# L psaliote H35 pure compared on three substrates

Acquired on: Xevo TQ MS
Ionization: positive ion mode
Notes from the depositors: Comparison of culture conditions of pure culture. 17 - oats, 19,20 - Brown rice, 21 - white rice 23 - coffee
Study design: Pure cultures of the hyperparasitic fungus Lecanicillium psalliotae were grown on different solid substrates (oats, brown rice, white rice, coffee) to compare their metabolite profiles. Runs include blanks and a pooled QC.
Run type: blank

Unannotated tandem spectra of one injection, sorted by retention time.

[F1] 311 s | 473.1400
149.024 190
351.047 162
351.132 999
352.130 350
369.150 156
384.467 193
385.083 104
385.104 111
417.013 151
429.118 120
431.223 165
431.246 114
447.940 108
473.140 195

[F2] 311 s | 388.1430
184.075 999
189.910 161
259.078 127
276.808 147
288.810 355
290.841 236
290.853 246
300.188 183
305.833 385
306.830 125
307.929 155
308.873 152
330.959 157
351.219 130

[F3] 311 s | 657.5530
113.090 514
133.084 615
319.209 606
319.228 832
357.174 514
375.253 867
377.671 474
470.737 555
532.001 484
553.192 908
568.083 474
578.048 565
619.874 898
644.914 999

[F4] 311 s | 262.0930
81.069 999
133.928 281
148.986 259
160.962 815
161.091 324
188.905 254
193.050 821
204.953 670
205.910 292
207.037 221
221.920 292
223.180 221
223.913 356
223.961 292

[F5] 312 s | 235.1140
92.969 90
113.942 205
122.935 85
123.928 137
142.941 264
150.966 129
154.957 213
176.955 170
194.007 130
194.954 271
194.968 105
194.991 144
195.930 999
197.932 220

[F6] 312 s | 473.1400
193.053 137
281.105 164
286.762 77
350.170 140
351.058 72
351.130 999
352.125 206
352.149 135
353.343 83
369.138 100
385.089 157
387.140 91
395.145 128
411.161 83

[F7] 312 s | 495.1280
167.014 239
284.953 456
285.126 266
306.065 217
335.725 236
367.091 259
371.101 799
372.097 215
373.094 417
375.090 311
388.115 234
412.121 999
413.131 471
414.124 374

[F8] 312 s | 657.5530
89.060 492
245.020 461
263.221 538
297.941 591
339.286 430
358.139 576
362.693 999
373.182 423
403.774 584
480.989 860
534.033 522
539.010 622
639.420 500
644.907 430

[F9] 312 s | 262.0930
132.908 169
135.010 186
149.023 342
160.953 381
160.963 703
178.835 140
178.963 389
180.955 196
193.044 500
204.955 999
220.986 163
221.052 176
223.888 366
243.205 345

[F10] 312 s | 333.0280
109.027 240
136.997 262
165.879 283
165.978 262
167.866 438
172.875 389
173.859 283
207.035 294
216.127 251
251.917 272
251.967 272
252.001 326
252.828 230
284.293 999

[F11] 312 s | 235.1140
93.968 103
108.966 183
113.944 146
122.931 231
134.095 81
149.019 78
166.959 72
194.032 214
194.955 304
195.932 999
196.928 80
197.043 76
197.930 364
198.069 70

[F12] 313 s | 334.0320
99.966 437
122.085 422
156.000 599
164.021 333
172.863 769
232.868 540
252.827 999
253.048 311
254.862 389
254.874 314
259.908 348
260.996 525
280.235 333
285.300 788

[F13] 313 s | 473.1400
149.022 272
161.125 70
281.104 128
309.104 145
313.717 84
341.050 91
345.709 91
351.130 493
352.135 101
385.085 548
390.188 106
429.115 548
430.123 97
473.146 999

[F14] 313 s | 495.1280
256.958 161
284.954 147
309.028 204
346.161 139
351.072 147
366.096 409
371.098 498
371.113 156
372.096 142
373.097 426
412.124 577
413.127 421
414.124 218
495.129 999

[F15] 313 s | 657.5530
117.067 314
157.970 476
184.078 314
232.180 378
304.992 349
319.227 627
375.255 999
391.478 256
502.332 296
517.922 360
528.708 453
553.036 278
638.605 267
644.796 534

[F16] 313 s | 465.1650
383.147 999
384.148 204
385.149 63
401.156 135
402.162 59
424.171 359
425.149 26
425.175 63

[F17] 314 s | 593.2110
372.163 999
432.818 397
436.286 410
442.987 561
445.387 349
464.882 445
506.094 622
509.967 328
512.311 356
513.035 612
536.135 376
547.170 668
547.190 796
554.229 458

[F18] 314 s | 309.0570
147.111 386
149.026 954
156.890 744
184.887 708
193.052 999
223.872 474
225.868 309
229.856 462
265.062 434
268.275 562
270.108 877
270.284 375
295.017 457
295.243 299

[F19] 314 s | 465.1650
298.017 21
312.790 24
375.159 25
383.147 999
384.151 372
385.145 73
386.149 22
401.156 221
402.159 44
424.175 368
425.133 36
425.175 165
425.853 35
451.131 22

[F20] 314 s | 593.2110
107.079 999
211.982 491
241.028 686
243.093 550
434.029 508
458.998 635
509.092 465
513.043 449
513.104 440
514.048 505
514.088 422
515.099 677
533.120 592
586.839 457

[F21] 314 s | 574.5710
119.084 89
250.244 127
262.253 999
263.246 391
280.263 229
316.887 91
403.717 117
421.384 84
490.160 148
510.461 81
518.257 114
518.592 83
535.104 123
574.567 213

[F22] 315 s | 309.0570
149.025 273
156.890 521
184.885 999
193.048 421
205.079 437
207.897 250
211.866 331
223.079 205
229.857 240
241.884 228
264.905 215
265.065 628
266.064 245
270.278 203

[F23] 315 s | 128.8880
113.963 999

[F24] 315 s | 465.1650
204.024 26
260.954 38
334.011 37
383.145 999
384.146 187
385.143 96
390.395 74
401.141 77
401.161 215
424.170 289
425.174 71
425.201 27
425.279 64
427.236 30

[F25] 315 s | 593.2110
122.084 239
311.107 370
363.962 375
394.042 253
448.268 234
487.230 229
491.293 224
510.300 301
515.037 263
533.091 341
535.983 219
547.186 999
551.351 332
551.385 248

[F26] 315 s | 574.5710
131.067 79
250.255 152
262.253 999
263.250 316
312.328 173
334.705 61
351.162 67
352.723 71
384.259 132
485.131 107
492.172 86
494.094 100
514.081 75
556.554 67

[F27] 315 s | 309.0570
149.012 287
149.027 431
156.893 434
184.886 364
190.911 289
193.052 999
210.883 233
226.869 839
226.925 360
228.882 219
230.863 360
265.070 831
269.033 205
271.112 215

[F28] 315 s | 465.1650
271.936 56
272.047 36
274.807 44
366.097 36
383.147 999
384.150 231
385.150 99
401.152 226
409.099 35
419.170 38
424.171 343
425.171 55
426.168 74
427.134 48

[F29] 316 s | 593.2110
113.064 558
155.070 999
263.240 460
264.941 431
373.766 441
427.050 519
452.433 529
471.776 460
474.861 627
521.159 558
547.459 500
548.173 460
553.461 549
576.506 752

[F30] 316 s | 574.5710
245.226 91
250.245 136
262.256 999
263.256 340
264.257 140
280.264 272
312.336 205
313.275 94
398.960 58
408.799 52
421.018 67
421.101 59
452.056 65
474.032 73

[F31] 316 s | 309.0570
102.999 179
149.022 313
156.889 520
168.014 182
184.886 999
186.121 196
201.869 168
208.924 189
209.876 316
223.868 272
229.865 350
247.110 381
265.070 939
270.281 454

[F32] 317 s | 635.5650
116.909 269
121.098 148
200.968 155
285.271 168
288.887 148
339.293 999
340.279 144
353.265 474
381.204 155
392.768 192
470.842 328
485.416 222
555.067 182
617.512 336

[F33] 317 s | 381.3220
149.129 433
170.984 333
254.870 391
259.250 412
299.187 391
300.878 643
301.283 470
316.221 398
325.150 434
339.177 384
340.203 815
340.234 707
341.096 999
370.246 333

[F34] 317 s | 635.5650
89.054 248
111.042 191
111.081 429
155.070 339
279.230 229
339.290 999
340.298 223
353.262 276
381.088 168
431.007 154
444.534 168
497.663 151
552.045 194
617.532 227

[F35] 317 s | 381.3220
160.115 999
210.894 308
215.074 611
234.025 421
256.874 283
256.972 657
257.791 335
297.094 335
298.181 559
298.892 356
299.184 550
325.021 322
341.251 322
342.092 283

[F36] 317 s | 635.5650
89.061 211
149.029 205
196.093 446
221.914 195
256.097 205
265.249 206
279.230 203
309.096 318
339.290 999
451.677 344
460.994 258
531.659 248
618.508 499
619.512 297

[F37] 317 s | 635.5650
108.092 194
119.152 244
261.214 196
262.025 241
339.285 999
339.302 264
340.301 222
353.268 481
376.209 188
410.202 271
562.457 213
617.525 330
619.342 281
619.499 216

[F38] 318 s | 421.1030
133.886 171
149.918 158
177.966 223
201.161 136
249.931 169
265.072 112
279.077 131
307.078 146
316.126 432
341.259 269
341.276 248
383.136 259
383.187 131
421.108 999

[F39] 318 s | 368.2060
155.007 373
226.920 209
237.111 186
244.792 999
245.785 232
246.847 273
262.795 195
269.892 241
288.780 241
303.845 350
307.041 491
327.077 863
327.726 209
328.066 205

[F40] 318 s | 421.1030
105.072 180
151.158 192
210.186 140
227.180 235
261.080 276
265.075 253
289.061 305
307.077 442
308.078 141
341.228 212
341.270 999
341.956 195
379.190 157
421.102 939

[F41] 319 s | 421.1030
95.085 173
121.105 168
147.118 144
173.126 149
225.163 106
260.052 106
260.835 120
333.846 135
338.137 329
341.269 293
375.197 214
380.113 123
393.346 346
421.105 999

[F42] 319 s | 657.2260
138.071 249
161.198 438
261.848 282
301.208 263
319.224 999
319.344 256
356.732 312
375.109 367
375.255 634
376.258 315
464.669 297
503.284 345
548.232 356
618.210 252

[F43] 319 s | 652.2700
265.069 50
294.782 53
309.098 999
310.097 136
339.290 95
340.296 43
429.118 169
473.144 768
474.143 258
501.144 97
502.130 64
545.162 476
546.167 83
547.175 46

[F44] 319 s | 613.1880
149.136 108
243.211 118
261.232 124
282.143 114
327.207 355
333.246 103
365.157 136
505.391 134
506.443 127
541.141 200
545.166 999
546.140 178
597.487 187
601.267 156

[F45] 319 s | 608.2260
149.023 166
193.050 306
193.061 164
265.071 759
309.097 999
310.095 152
355.064 180
429.123 586
473.140 572
474.154 186
495.270 172
501.140 369
545.154 144
592.561 161

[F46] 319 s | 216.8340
55.935 108
92.046 77
96.961 999
98.964 115
108.046 99
128.951 256
133.929 450
135.930 227
137.924 104
137.991 364
141.011 221
160.002 119
164.955 99
173.094 209

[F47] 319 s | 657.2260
121.069 396
319.217 999
319.232 727
334.102 396
375.251 727
376.258 595
441.693 442
458.663 404
479.331 338
495.715 440
503.894 367
621.899 881
654.089 396

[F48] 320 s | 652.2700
193.055 128
265.070 150
309.096 999
310.103 230
339.292 91
429.107 106
429.127 84
472.410 81
473.131 269
473.149 650
474.151 233
501.135 67
545.165 479
546.186 89

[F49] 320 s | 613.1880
119.087 104
133.105 111
173.124 135
272.949 132
297.250 143
309.098 147
357.067 115
380.336 152
541.133 98
545.144 346
545.165 999
546.169 432
597.470 122
597.494 128

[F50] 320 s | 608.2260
193.056 137
265.070 764
309.097 999
355.073 268
356.070 146
390.113 151
429.117 560
430.117 464
473.145 714
495.280 337
501.143 294
504.137 271
545.162 242
592.567 203

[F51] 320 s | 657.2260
155.101 288
319.216 999
319.234 371
334.874 248
373.003 484
375.242 958
419.749 259
454.727 300
536.701 346
536.770 311
543.024 374
550.216 340
576.844 334
634.954 754

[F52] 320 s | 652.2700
309.095 999
310.106 239
339.291 169
340.292 85
429.113 324
473.123 146
473.151 785
474.154 340
475.140 128
545.158 186
545.180 120
596.337 83
617.501 108
619.532 105

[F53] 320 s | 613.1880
119.160 180
183.059 185
189.166 211
277.218 265
299.241 188
309.098 162
337.278 162
355.105 293
356.943 131
541.141 163
545.162 999
546.162 432
546.180 138
574.269 203

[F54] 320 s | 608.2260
69.067 312
193.048 428
265.072 913
309.096 637
310.102 264
355.069 300
429.090 280
429.118 982
462.074 473
473.144 999
495.254 264
551.353 225
591.593 299
592.559 476

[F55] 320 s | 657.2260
107.055 400
271.044 229
275.118 244
319.227 999
339.295 302
346.319 419
355.257 287
368.890 253
375.247 272
375.269 338
388.227 287
465.298 239
483.255 341
494.760 307

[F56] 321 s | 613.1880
146.100 367
149.130 367
156.136 492
157.100 302
259.199 404
337.279 334
411.346 974
531.134 329
541.132 407
543.394 365
545.166 999
593.587 311
595.475 371
597.481 357

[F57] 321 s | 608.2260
193.047 218
265.072 929
309.095 999
310.092 224
429.099 353
429.120 330
473.144 518
495.261 263
501.145 227
502.129 234
509.042 244
551.298 262
551.327 175
592.557 746

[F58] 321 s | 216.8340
88.964 49
96.893 49
96.961 999
128.950 137
133.931 545
135.928 421
137.987 361
138.110 70
157.070 80
178.075 59
194.995 214
203.146 54
204.082 92
213.780 57

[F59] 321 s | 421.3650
107.087 192
121.105 304
173.077 202
211.152 199
279.965 199
283.248 281
285.930 181
297.268 195
323.797 227
339.158 206
340.319 220
341.259 999
356.967 286
376.182 216

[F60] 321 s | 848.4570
111.047 268
155.072 435
155.081 142
193.049 187
265.071 657
281.101 341
289.130 371
309.098 999
310.102 138
353.234 173
453.178 483
525.197 547
526.204 235
549.404 138
